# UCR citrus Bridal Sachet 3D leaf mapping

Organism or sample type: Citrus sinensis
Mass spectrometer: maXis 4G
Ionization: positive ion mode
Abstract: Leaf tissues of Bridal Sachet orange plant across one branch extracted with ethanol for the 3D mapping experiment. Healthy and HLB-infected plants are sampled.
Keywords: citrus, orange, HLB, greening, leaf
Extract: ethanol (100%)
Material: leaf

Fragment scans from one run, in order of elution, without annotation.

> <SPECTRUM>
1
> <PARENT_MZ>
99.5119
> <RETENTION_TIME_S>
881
MZ	RA (%)
97.0095	100
98.0071	35
88.0033	27
89.0011	12
79.9960	6
92.9454	5
87.0893	4
96.0096	4
96.9845	3
97.1252	3
74.9368	3
90.9470	2
87.9701	2

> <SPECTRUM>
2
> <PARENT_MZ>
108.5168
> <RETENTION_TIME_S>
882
MZ	RA (%)
87.0053	100
96.0077	59
95.0113	26
98.0118	17
86.0208	17
106.0145	14
91.9374	13
105.0159	11
105.0329	10
78.0010	9
99.9475	9
93.9550	8
88.9035	5

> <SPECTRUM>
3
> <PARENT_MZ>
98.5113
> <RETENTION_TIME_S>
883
MZ	RA (%)
87.0036	100
96.0090	60
97.0096	23
88.0029	8
77.9988	6
90.9498	4
78.9999	4
95.0119	2
92.9446	2

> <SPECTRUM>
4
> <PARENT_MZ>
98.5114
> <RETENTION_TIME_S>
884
MZ	RA (%)
96.0083	100
87.0042	79
97.0094	32
88.0066	10
90.9459	8
87.0990	6
77.9996	5
77.0021	3
96.0323	3
89.9396	2
86.0064	2

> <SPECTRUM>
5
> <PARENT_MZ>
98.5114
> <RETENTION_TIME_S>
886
MZ	RA (%)
87.0036	100
96.0090	90
97.0094	21
90.9474	8
95.0109	7
86.0086	4
77.9998	4
88.0054	3
89.0073	3
88.0225	2
82.9966	2
79.0002	2
79.0183	2
87.0423	2
91.9314	1

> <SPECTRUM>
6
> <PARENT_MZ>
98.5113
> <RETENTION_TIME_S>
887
MZ	RA (%)
87.0034	100
96.0086	84
97.0088	17
86.0053	6
88.0048	5
95.9811	3
95.0122	2
77.9989	2
90.9423	2
88.9655	1

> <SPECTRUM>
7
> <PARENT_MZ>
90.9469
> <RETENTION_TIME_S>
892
MZ	RA (%)
88.0058	100
88.0225	100
90.9467	44
87.0007	29
77.0184	22
79.0182	20
74.9367	19

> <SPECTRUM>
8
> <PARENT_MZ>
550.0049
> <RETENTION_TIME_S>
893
MZ	RA (%)
526.9911	100
527.4963	25
133.9691	13
115.9609	12
528.0032	10
537.0082	10
151.9790	6
525.9993	6
134.9671	5
247.9293	5
470.9919	4
538.4941	4
454.9297	4
256.9654	4
544.9490	4
529.4958	4
259.9282	4
321.9161	4
184.9526	3
243.8463	3
371.7563	3
530.7537	3

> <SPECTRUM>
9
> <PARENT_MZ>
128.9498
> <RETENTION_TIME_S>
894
MZ	RA (%)
128.9483	100
88.9690	15
106.9822	14
117.9448	12
78.9963	12
90.9509	11
84.9408	10
124.9539	9

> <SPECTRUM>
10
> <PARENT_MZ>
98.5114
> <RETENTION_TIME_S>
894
MZ	RA (%)
87.0036	100
96.0090	98
97.0088	11
90.9473	6
77.9990	5
86.0066	5
95.0118	4

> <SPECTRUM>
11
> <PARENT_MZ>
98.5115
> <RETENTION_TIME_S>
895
MZ	RA (%)
87.0035	100
96.0090	96
97.0084	6
90.9478	5
95.0101	3
88.0030	3
77.9974	2
89.9389	1
96.1237	1
92.8735	1
88.9517	1

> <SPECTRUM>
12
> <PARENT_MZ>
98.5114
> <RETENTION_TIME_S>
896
MZ	RA (%)
87.0040	100
96.0084	75
90.9440	4
97.0101	4
82.9957	2
88.0055	2
77.9981	2
86.0172	2
86.0031	1
95.0087	1
80.9996	1
92.0051	1
78.9909	1

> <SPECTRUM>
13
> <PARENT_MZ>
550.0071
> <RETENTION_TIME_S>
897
MZ	RA (%)
526.9903	100
527.4912	26
115.9602	18
133.9676	18
525.9900	9
246.9174	6
470.9958	6
131.9742	5
282.8741	5
321.9323	5
527.9836	5
538.5004	4
425.7475	4
319.9333	4
279.9617	3
538.0039	3
539.4932	3
166.9417	3
513.7488	3
537.4988	3
185.9517	3
469.9883	3

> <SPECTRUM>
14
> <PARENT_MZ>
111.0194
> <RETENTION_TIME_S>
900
MZ	RA (%)
87.0037	100
96.0090	55
99.9472	21
90.9483	12
100.9465	6
77.9983	6
88.9451	5
106.0141	5
85.9846	4
97.0117	3
83.9657	3
99.0145	3
108.9551	3
81.9357	3
101.9429	3
